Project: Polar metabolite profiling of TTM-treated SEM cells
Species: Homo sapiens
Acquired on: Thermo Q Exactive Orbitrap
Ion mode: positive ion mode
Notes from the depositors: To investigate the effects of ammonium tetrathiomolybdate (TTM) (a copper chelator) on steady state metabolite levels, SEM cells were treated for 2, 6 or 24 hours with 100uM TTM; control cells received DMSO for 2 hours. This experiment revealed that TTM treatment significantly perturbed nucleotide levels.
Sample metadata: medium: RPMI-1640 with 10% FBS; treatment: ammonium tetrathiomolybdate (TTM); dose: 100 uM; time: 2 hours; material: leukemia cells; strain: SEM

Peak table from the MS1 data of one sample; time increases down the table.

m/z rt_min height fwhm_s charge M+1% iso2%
301.119 2.46 2.7e5 30 - - -
358.208 2.46 2.6e5 19 - - -
154.123 2.46 1.3e5 19 - - -
208.170 2.46 1.1e5 13 - - -
170.155 2.46 9.7e4 8 - - -
182.045 2.48 4.3e5 46 - - -
279.134 2.48 1.3e5 22 - - -
140.090 2.48 1.3e5 20 - - -
239.165 2.48 9.9e4 10 - - -
357.089 2.50 3.3e5 29 - - -
181.027 2.50 2.4e5 36 - - -
473.085 2.50 1.2e5 8 - - -
315.228 2.50 9.2e4 10 - - -
138.092 2.52 4.3e5 64 - - -
294.055 2.52 1.8e5 22 - - -
354.250 2.52 1.1e5 7 - - -
373.063 2.52 1.0e5 10 - - -
122.024 2.54 9.5e4 8 - - -
431.038 2.56 5.3e5 29 1 19 -
235.072 2.56 1.1e5 15 - - -
127.051 2.56 1.1e5 16 - - -
267.171 2.56 1.0e5 23 - - -
188.129 2.56 9.7e4 7 - - -
489.092 2.57 3.8e5 31 1 26 -
85.076 2.57 2.3e5 6 - - -
142.087 2.57 1.2e5 19 - - -
211.170 2.57 1.0e5 10 - - -
163.051 2.57 1.0e5 7 - - -
130.087 2.61 3.8e5 45 - - -
391.187 2.61 3.3e5 23 - - -
366.076 2.61 3.2e5 29 - - -
314.181 2.61 3.2e5 19 - - -
430.266 2.61 2.4e5 27 - - -
183.113 2.61 2.4e5 50 - - -
148.087 2.61 2.2e5 44 - - -
432.245 2.61 2.0e5 29 - - -
287.140 2.61 2.0e5 27 - - -
297.155 2.61 1.6e5 9 - - -
227.184 2.61 1.2e5 14 - - -
259.202 2.63 6.8e5 29 - - -
110.060 2.63 6.4e5 37 - - -
177.066 2.63 6.1e5 44 - - -
168.124 2.63 4.4e5 27 - - -
89.060 2.63 2.6e5 41 - - -
123.092 2.63 2.0e5 87 - - -
136.040 2.63 1.7e5 46 - - -
269.160 2.63 1.7e5 37 - - -
355.115 2.63 1.6e5 21 - - -
172.097 2.63 1.5e5 49 - - -
169.086 2.63 1.5e5 17 - - -
378.191 2.63 1.4e5 10 - - -
236.048 2.63 1.3e5 17 - - -
570.459 2.63 1.3e5 21 - - -
368.265 2.63 1.3e5 17 - - -
269.187 2.63 1.0e5 14 - - -
206.139 2.63 9.2e4 13 - - -
100.076 2.65 3.7e5 47 - - -
273.124 2.65 1.8e5 16 - - -
175.123 2.65 1.3e5 56 - - -
168.102 2.65 8.8e4 12 - - -
151.087 2.67 4.4e5 35 - - -
175.051 2.67 1.5e5 20 - - -
155.118 2.67 1.4e5 41 - - -
419.269 2.67 1.2e5 12 - - -
496.422 2.67 9.4e4 10 - - -
268.961 2.69 4.0e5 31 - - -
298.098 2.69 4.0e5 25 - - -
243.038 2.69 1.4e5 12 - - -
131.082 2.69 1.2e5 20 - - -
427.097 2.69 1.2e5 9 - - -
152.035 2.69 8.5e4 10 - - -
349.111 2.71 3.1e5 46 - - -
332.353 2.71 2.4e5 25 - - -
157.050 2.71 2.3e5 23 - - -
218.049 2.71 2.0e5 16 - - -
250.052 2.71 2.0e5 58 - - -
284.935 2.71 1.5e5 23 - - -
156.102 2.71 1.5e5 58 - - -
401.240 2.71 9.5e4 7 - - -
96.045 2.73 6.8e5 17 - - -
136.022 2.73 1.7e5 53 - - -
211.145 2.73 1.4e5 27 - - -
91.055 2.75 3.6e5 50 - - -
100.112 2.75 2.1e5 104 - - -
137.060 2.75 1.2e5 51 - - -
196.061 2.77 5.2e5 46 - - -
155.075 2.77 4.9e5 5 - - -
446.261 2.77 3.1e5 28 - - -
208.155 2.77 2.9e5 21 - - -
166.087 2.77 2.8e5 21 - - -
352.061 2.77 2.3e5 28 - - -
303.135 2.77 2.0e5 27 - - -
114.111 2.77 1.5e5 69 - - -
124.064 2.77 1.3e5 21 - - -
133.076 2.77 1.3e5 14 - - -
449.339 2.77 1.2e5 19 - - -
388.395 2.77 1.0e5 10 - - -
136.076 2.77 1.0e5 17 - - -
156.139 2.79 5.9e5 51 - - -
154.087 2.79 2.8e5 53 - - -
197.129 2.79 2.0e5 30 - - -
190.050 2.79 1.9e5 64 - - -
154.098 2.79 1.5e5 16 - - -
388.219 2.79 1.5e5 23 - - -
229.091 2.79 1.4e5 24 - - -
445.384 2.79 1.4e5 49 - - -
203.184 2.79 1.3e5 20 - - -
270.149 2.81 7.9e5 46 - - -
182.093 2.81 3.8e5 38 - - -
184.097 2.81 3.0e5 35 - - -
158.166 2.81 2.3e5 104 - - -
253.192 2.81 1.5e5 29 - - -
129.103 2.81 1.4e5 14 - - -
233.093 2.81 1.3e5 32 - - -
134.082 2.81 1.3e5 8 - - -
251.047 2.81 1.2e5 16 - - -
196.155 2.81 1.2e5 7 - - -
436.343 2.81 1.2e5 16 - - -
183.150 2.81 1.1e5 14 - - -
255.134 2.81 1.1e5 20 - - -
236.092 2.81 1.0e5 23 - - -
206.082 2.81 9.3e4 15 - - -
178.098 2.83 5.9e5 20 - - -
108.069 2.83 5.8e5 19 - - -
222.077 2.83 2.0e5 62 - - -
193.098 2.83 1.8e5 49 - - -
263.103 2.83 1.6e5 45 - - -
168.077 2.83 1.5e5 14 - - -
259.045 2.83 1.4e5 23 - - -
142.123 2.83 1.4e5 64 - - -
80.021 2.83 1.4e5 23 - - -
304.286 2.83 1.3e5 21 - - -
195.114 2.83 1.2e5 27 - - -
156.079 2.84 5.2e5 22 - - -
166.050 2.84 2.6e5 46 - - -
163.068 2.84 1.7e5 17 - - -
192.066 2.84 1.7e5 66 - - -
226.119 2.84 1.6e5 24 - - -
761.995 2.84 1.5e5 24 - - -
255.171 2.84 1.4e5 14 - - -
452.396 2.84 1.4e5 7 - - -
315.228 2.84 1.3e5 19 - - -
365.010 2.84 1.2e5 12 - - -
112.087 2.84 1.0e5 13 - - -
109.076 2.86 8.2e5 23 - - -
324.065 2.86 6.3e5 20 - - -
107.061 2.86 6.0e5 44 - - -
155.087 2.86 3.1e5 20 - - -
90.055 2.86 2.8e5 21 - - -
210.197 2.86 2.5e5 113 - - -
194.082 2.86 2.4e5 66 - - -
120.048 2.86 1.9e5 15 - - -
343.006 2.86 1.8e5 17 - - -
270.156 2.86 1.8e5 17 - - -
89.108 2.86 1.8e5 76 - - -
157.036 2.86 1.5e5 6 - - -
136.062 2.86 1.5e5 17 - - -
155.093 2.86 1.4e5 7 - - -
96.081 2.86 1.4e5 49 - - -
358.114 2.86 1.3e5 14 - - -
431.385 2.86 1.2e5 10 - - -
198.096 2.86 1.1e5 17 - - -
708.513 2.86 1.1e5 10 - - -
135.056 2.86 1.0e5 6 - - -
128.144 2.86 1.0e5 13 - - -
253.129 2.88 3.8e5 20 - - -
159.077 2.88 3.6e5 16 - - -
191.082 2.88 3.6e5 22 - - -
224.056 2.88 2.8e5 29 - - -
155.091 2.88 2.3e5 16 - - -
157.089 2.88 2.3e5 15 - - -
163.087 2.88 1.9e5 42 - - -
87.092 2.88 1.6e5 58 - - -
367.095 2.88 1.2e5 17 - - -
321.108 2.88 1.2e5 14 - - -
187.108 2.90 5.8e5 24 - - -
402.234 2.90 3.8e5 30 - - -
355.064 2.90 2.7e5 24 - - -
304.282 2.90 1.9e5 37 - - -
97.040 2.90 1.5e5 13 - - -
331.003 2.90 1.1e5 17 - - -
180.066 2.92 4.8e5 43 - - -
170.118 2.92 3.6e5 37 - - -
167.093 2.92 2.4e5 13 - - -
140.082 2.92 1.7e5 28 - - -
164.082 2.92 1.6e5 27 - - -
112.040 2.92 1.4e5 20 - - -
279.135 2.92 1.0e5 7 - - -
98.097 2.92 9.0e4 12 - - -
122.072 2.94 1.5e5 8 - - -
504.889 2.94 1.4e5 12 - - -
225.124 2.94 1.0e5 9 - - -
85.076 2.96 3.3e5 22 - - -
237.088 2.96 2.8e5 38 - - -
242.285 2.96 2.7e5 54 - - -
770.570 2.96 1.3e5 7 - - -
240.099 2.96 1.1e5 8 - - -
123.041 2.96 1.0e5 13 - - -
226.160 2.98 1.8e5 89 - - -
250.072 2.98 1.3e5 13 - - -
162.055 2.98 1.1e5 7 - - -
202.108 3.00 2.9e5 30 - - -
200.056 3.00 2.0e5 19 - - -
118.123 3.00 1.3e5 27 - - -
188.129 3.00 1.1e5 29 - - -
242.066 3.02 3.2e5 88 - - -
299.125 3.02 2.8e5 52 - - -
196.109 3.02 1.9e5 25 - - -
212.165 3.02 1.2e5 7 - - -
190.098 3.04 2.5e5 22 - - -
347.160 3.06 4.8e5 14 - - -
108.045 3.06 4.6e5 23 - - -
154.991 3.06 2.4e5 20 - - -
148.097 3.06 1.5e5 15 - - -
194.085 3.06 1.3e5 24 - - -
136.087 3.06 1.2e5 10 - - -
498.881 3.08 5.3e5 22 - - -
158.082 3.08 3.1e5 17 - - -
181.098 3.08 2.7e5 59 - - -
167.046 3.08 1.3e5 10 - - -
319.130 3.08 1.1e5 8 - - -
170.045 3.10 6.6e5 21 - - -
97.076 3.10 4.3e5 18 - - -
505.983 3.10 2.9e5 17 - - -
193.062 3.10 2.6e5 26 - - -
164.071 3.10 2.5e5 47 - - -
472.917 3.10 2.4e5 17 - - -
194.093 3.10 1.5e5 22 - - -
309.109 3.10 1.4e5 21 - - -
265.082 3.10 1.4e5 9 - - -
280.082 3.10 1.4e5 15 - - -
219.077 3.10 1.3e5 29 - - -
199.108 3.11 7.1e5 43 - - -
187.072 3.11 2.7e5 29 - - -
252.087 3.11 2.4e5 59 - - -
199.072 3.11 1.8e5 23 - - -
119.090 3.11 1.5e5 45 - - -
248.113 3.11 1.5e5 21 - - -
482.907 3.13 7.2e5 31 - - -
478.955 3.13 5.7e5 41 - - -
72.081 3.13 2.7e5 119 - - -
910.852 3.13 2.7e5 24 - - -
142.087 3.13 2.1e5 37 - - -
355.115 3.13 1.9e5 17 - - -
312.108 3.13 1.5e5 17 - - -
518.979 3.13 1.5e5 16 - - -
327.120 3.13 1.3e5 30 - - -
283.093 3.13 1.3e5 25 - - -
211.072 3.13 1.2e5 37 - - -
284.113 3.13 1.2e5 7 - - -
308.280 3.13 1.2e5 16 - - -
157.134 3.15 1.7e5 82 - - -
504.266 3.15 1.7e5 22 - - -
229.155 3.15 1.2e5 9 - - -
101.071 3.17 2.4e5 39 - - -
249.088 3.17 1.5e5 55 - - -
431.386 3.17 1.1e5 9 - - -
267.098 3.19 3.9e5 53 - - -
284.197 3.19 2.6e5 29 - - -
208.109 3.19 2.6e5 28 - - -
159.150 3.19 1.9e5 88 - - -
389.026 3.19 1.6e5 11 - - -
143.155 3.19 1.5e5 65 - - -
279.098 3.19 1.5e5 53 - - -
142.050 3.19 1.5e5 16 - - -
132.102 3.19 1.4e5 66 - - -
662.023 3.21 6.1e5 24 - - -
459.995 3.21 5.4e5 22 - - -
120.066 3.21 4.4e5 52 - - -
377.164 3.21 3.6e5 15 - - -
386.239 3.21 2.7e5 39 - - -
198.088 3.21 2.6e5 20 - - -
282.098 3.21 1.9e5 58 - - -
484.903 3.21 1.8e5 21 - - -
128.071 3.21 1.8e5 76 - - -
178.050 3.21 1.7e5 38 - - -
185.109 3.21 1.7e5 5 - - -
452.396 3.21 1.6e5 18 - - -
330.119 3.21 1.3e5 14 - - -
183.066 3.21 1.2e5 11 - - -
169.050 3.21 1.1e5 8 - - -
104.071 3.23 7.8e5 77 - - -
289.066 3.23 7.6e5 16 - - -
195.077 3.23 4.2e5 59 - - -
239.176 3.23 4.1e5 31 - - -
157.170 3.23 2.6e5 23 - - -
90.092 3.23 2.0e5 104 - - -
254.103 3.23 1.8e5 61 - - -
202.072 3.23 1.5e5 10 - - -
912.849 3.23 1.5e5 12 - - -
152.035 3.23 1.4e5 32 - - -
279.181 3.23 1.2e5 9 - - -
198.096 3.23 1.2e5 8 - - -
545.060 3.25 3.8e5 20 - - -
192.082 3.25 2.1e5 11 - - -
253.119 3.25 1.9e5 45 - - -
342.135 3.25 1.8e5 10 - - -
300.202 3.25 1.6e5 49 - - -
112.095 3.25 1.5e5 62 - - -
699.001 3.25 1.5e5 10 - - -
287.124 3.25 1.2e5 10 - - -
208.061 3.27 2.2e5 60 - - -
365.208 3.27 1.2e5 16 - - -
343.131 3.29 8.0e5 11 1 19 -
234.078 3.29 6.2e5 81 - - -
367.044 3.29 5.4e5 16 - - -
226.071 3.29 4.5e5 52 - - -
241.119 3.29 2.9e5 32 - - -
288.070 3.29 2.7e5 15 - - -
217.119 3.29 2.3e5 23 - - -
135.056 3.29 1.7e5 23 - - -
532.017 3.31 6.9e5 17 - - -
599.059 3.31 5.7e5 24 1 44 -
479.947 3.31 4.8e5 44 - - -
211.108 3.31 4.3e5 56 - - -
548.012 3.31 2.9e5 13 - - -
900.861 3.31 2.8e5 18 - - -
154.074 3.31 2.5e5 25 - - -
663.026 3.31 2.4e5 16 - - -
877.920 3.31 2.1e5 16 - - -
156.150 3.31 2.0e5 105 - - -
213.059 3.31 2.0e5 23 - - -
905.896 3.31 1.8e5 22 - - -
516.022 3.31 1.3e5 5 - - -
295.093 3.31 1.3e5 28 - - -
285.109 3.33 7.9e5 34 - - -
111.056 3.33 7.1e5 20 - - -
894.854 3.33 5.4e5 16 1 39 43
113.065 3.33 4.3e5 10 - - -
119.061 3.33 3.6e5 23 - - -
238.072 3.33 3.2e5 49 - - -
121.040 3.33 2.8e5 21 - - -
116.107 3.33 2.0e5 33 - - -
311.034 3.33 1.9e5 34 - - -
351.027 3.33 1.8e5 8 - - -
528.912 3.33 1.7e5 18 - - -
313.121 3.33 1.5e5 14 - - -
210.101 3.33 1.5e5 55 - - -
226.119 3.33 1.4e5 55 - - -
366.047 3.33 1.4e5 11 - - -
381.022 3.33 1.4e5 47 - - -
337.103 3.33 1.1e5 11 - - -
152.071 3.34 7.0e5 61 - - -
578.304 3.34 1.8e5 40 - - -
272.113 3.34 1.7e5 101 - - -
203.082 3.34 1.5e5 18 - - -
280.082 3.34 1.5e5 34 - - -
113.077 3.36 5.5e5 16 - - -
185.104 3.36 5.0e5 31 - - -
102.055 3.36 4.8e5 32 - - -
240.107 3.36 2.7e5 28 - - -
223.108 3.36 1.8e5 47 - - -
570.459 3.36 1.6e5 36 - - -
601.934 3.36 1.5e5 11 - - -
185.076 3.36 1.3e5 21 - - -
97.101 3.36 1.3e5 8 - - -
211.089 3.38 5.2e5 30 - - -
301.092 3.38 2.2e5 26 - - -
82.053 3.38 2.1e5 14 - - -
524.960 3.38 1.9e5 24 - - -
91.054 3.38 1.7e5 10 - - -
768.554 3.38 1.6e5 18 - - -
309.109 3.38 1.5e5 10 - - -
358.114 3.38 1.5e5 30 - - -
218.075 3.38 1.4e5 46 - - -
171.085 3.40 4.2e5 24 - - -
255.098 3.40 3.9e5 60 - - -
118.123 3.40 2.7e5 29 - - -
460.240 3.40 2.2e5 26 - - -
305.142 3.40 1.9e5 10 - - -
140.082 3.40 1.4e5 7 - - -
204.124 3.40 1.2e5 8 - - -
150.055 3.42 5.6e5 20 - - -
147.056 3.42 3.6e5 23 - - -
209.103 3.42 2.8e5 36 - - -
680.481 3.42 1.3e5 38 - - -
286.112 3.42 1.3e5 16 - - -
112.087 3.42 1.1e5 9 - - -
214.072 3.44 8.0e5 78 - - -
846.907 3.44 8.0e5 14 1 33 33
210.077 3.44 3.7e5 63 - - -
157.061 3.44 3.1e5 13 - - -
281.114 3.44 3.1e5 44 - - -
297.109 3.44 3.1e5 40 - - -
86.060 3.44 3.0e5 25 - - -
469.909 3.44 2.7e5 25 - - -
718.575 3.44 2.4e5 25 - - -
185.079 3.44 2.3e5 32 - - -
224.092 3.44 2.2e5 68 - - -
111.494 3.44 2.1e5 38 - - -
136.087 3.44 1.9e5 10 - - -
775.641 3.44 1.8e5 13 - - -
169.061 3.44 1.7e5 55 - - -
313.176 3.44 1.7e5 61 - - -
194.045 3.44 1.6e5 59 - - -
274.275 3.44 1.6e5 8 - - -
280.130 3.44 1.2e5 10 - - -
813.622 3.44 1.2e5 10 - - -
214.091 3.46 5.7e5 49 - - -
260.113 3.46 2.9e5 38 - - -
